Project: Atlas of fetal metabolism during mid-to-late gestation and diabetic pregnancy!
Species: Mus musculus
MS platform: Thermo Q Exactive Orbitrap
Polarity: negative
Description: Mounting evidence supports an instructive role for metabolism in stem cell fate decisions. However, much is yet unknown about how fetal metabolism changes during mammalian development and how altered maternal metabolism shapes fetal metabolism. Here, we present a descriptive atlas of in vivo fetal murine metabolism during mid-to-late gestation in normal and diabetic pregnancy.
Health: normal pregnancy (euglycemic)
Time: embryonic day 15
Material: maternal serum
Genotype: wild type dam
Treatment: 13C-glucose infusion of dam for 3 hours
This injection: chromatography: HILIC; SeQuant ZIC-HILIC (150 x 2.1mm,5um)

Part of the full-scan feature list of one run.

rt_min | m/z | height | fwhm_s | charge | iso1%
4.87 | 130.101 | 9.6e4 | 22 | - | -
4.87 | 209.040 | 9.5e4 | 22 | - | -
4.87 | 317.099 | 9.3e4 | 25 | - | -
4.87 | 74.023 | 7.6e4 | 40 | - | -
4.87 | 153.029 | 7.6e4 | 22 | - | -
4.87 | 148.061 | 5.9e4 | 22 | - | -
4.87 | 148.022 | 5.9e4 | 22 | - | -
4.87 | 147.994 | 5.1e4 | 19 | - | -
4.87 | 120.037 | 4.8e4 | 49 | - | -
4.87 | 225.075 | 4.5e4 | 22 | - | -
4.87 | 127.050 | 3.9e4 | 55 | - | -
4.87 | 131.008 | 3.7e4 | 22 | - | -
4.87 | 147.039 | 3.7e4 | 16 | - | -
4.87 | 244.062 | 3.2e4 | 16 | - | -
4.87 | 244.031 | 3.1e4 | 22 | - | -
4.87 | 166.029 | 2.9e4 | 89 | - | -
4.87 | 253.049 | 2.5e4 | 19 | - | -
4.87 | 113.059 | 2.4e4 | 37 | - | -
4.92 | 320.160 | 3.6e5 | 19 | 1 | 20
4.92 | 216.098 | 2.1e5 | 19 | - | -
4.92 | 266.062 | 1.6e5 | 19 | - | -
4.92 | 288.059 | 1.5e5 | 19 | - | -
4.92 | 279.093 | 1.1e5 | 19 | - | -
4.92 | 283.067 | 5.1e4 | 22 | - | -
4.92 | 231.022 | 5.1e4 | 19 | - | -
4.92 | 100.039 | 4.6e4 | 40 | - | -
4.92 | 203.089 | 4.0e4 | 19 | - | -
4.92 | 137.024 | 3.8e4 | 105 | - | -
4.92 | 218.045 | 3.6e4 | 19 | - | -
4.92 | 265.056 | 3.5e4 | 16 | - | -
4.92 | 406.196 | 3.3e4 | 13 | - | -
4.92 | 374.114 | 3.2e4 | 13 | - | -
4.92 | 342.142 | 3.2e4 | 13 | - | -
4.92 | 256.093 | 3.0e4 | 13 | - | -
4.97 | 89.033 | 4.1e5 | 19 | - | -
4.97 | 225.063 | 3.3e5 | 19 | 1 | 11
4.97 | 89.015 | 2.9e5 | 13 | - | -
4.97 | 283.077 | 2.1e5 | 16 | - | -
4.97 | 414.169 | 2.1e5 | 19 | 1 | 20
4.97 | 235.952 | 1.5e5 | 34 | - | -
4.97 | 429.152 | 1.1e5 | 13 | - | -
4.97 | 116.049 | 7.2e4 | 22 | - | -
4.97 | 407.171 | 7.1e4 | 13 | - | -
4.97 | 305.069 | 7.0e4 | 22 | - | -
4.97 | 217.101 | 6.8e4 | 16 | - | -
4.97 | 176.001 | 5.9e4 | 19 | - | -
4.97 | 495.117 | 5.2e4 | 31 | - | -
4.97 | 284.061 | 4.7e4 | 13 | - | -
4.97 | 146.063 | 4.4e4 | 34 | - | -
4.97 | 241.037 | 4.2e4 | 19 | - | -
4.97 | 182.011 | 3.5e4 | 22 | - | -
4.97 | 139.005 | 3.5e4 | 89 | - | -
4.97 | 204.079 | 3.4e4 | 21 | - | -
4.97 | 173.092 | 2.4e4 | 13 | - | -
5.03 | 102.054 | 3.9e5 | 43 | - | -
5.03 | 221.065 | 3.3e5 | 28 | - | -
5.03 | 259.129 | 2.2e5 | 40 | 1 | 18
5.03 | 254.014 | 2.2e5 | 15 | - | -
5.03 | 145.060 | 1.7e5 | 28 | - | -
5.03 | 136.039 | 1.4e5 | 31 | - | -
5.03 | 223.072 | 1.2e5 | 28 | - | -
5.03 | 224.075 | 1.2e5 | 31 | - | -
5.03 | 142.990 | 1.2e5 | 18 | - | -
5.03 | 298.955 | 1.1e5 | 15 | - | -
5.03 | 182.056 | 1.1e5 | 16 | - | -
5.03 | 182.956 | 8.2e4 | 13 | - | -
5.03 | 227.086 | 8.2e4 | 25 | - | -
5.03 | 236.004 | 5.9e4 | 31 | - | -
5.03 | 336.078 | 5.8e4 | 15 | - | -
5.03 | 230.102 | 5.3e4 | 28 | - | -
5.03 | 203.157 | 5.3e4 | 31 | - | -
5.03 | 285.093 | 5.0e4 | 15 | - | -
5.03 | 182.945 | 4.0e4 | 98 | - | -
5.03 | 142.065 | 3.2e4 | 22 | - | -
5.03 | 264.087 | 2.7e4 | 24 | - | -
5.03 | 329.102 | 2.3e4 | 22 | - | -
5.08 | 126.903 | 3.0e5 | 18 | - | -
5.08 | 387.116 | 1.7e5 | 15 | 1 | 34
5.08 | 425.108 | 1.7e5 | 21 | - | -
5.08 | 222.069 | 1.6e5 | 28 | - | -
5.08 | 284.014 | 1.4e5 | 15 | - | -
5.08 | 346.080 | 1.0e5 | 21 | - | -
5.08 | 313.070 | 9.1e4 | 15 | - | -
5.08 | 316.115 | 7.6e4 | 24 | - | -
5.08 | 389.122 | 6.6e4 | 15 | - | -
5.08 | 79.955 | 6.1e4 | 19 | - | -
5.08 | 203.049 | 5.9e4 | 22 | - | -
5.08 | 162.055 | 5.4e4 | 30 | - | -
5.08 | 329.064 | 5.4e4 | 12 | - | -
5.08 | 155.045 | 5.2e4 | 61 | - | -
5.08 | 342.096 | 5.0e4 | 15 | - | -
5.08 | 154.049 | 4.6e4 | 31 | - | -
5.08 | 182.974 | 4.6e4 | 108 | - | -
5.08 | 225.079 | 4.4e4 | 15 | - | -
5.08 | 125.989 | 4.2e4 | 24 | - | -
5.08 | 132.101 | 2.7e4 | 21 | - | -
5.08 | 110.023 | 2.0e4 | 31 | - | -
5.13 | 389.084 | 1.8e5 | 21 | - | -
5.13 | 344.074 | 1.6e5 | 21 | 1 | 33
5.13 | 347.017 | 1.5e5 | 21 | - | -
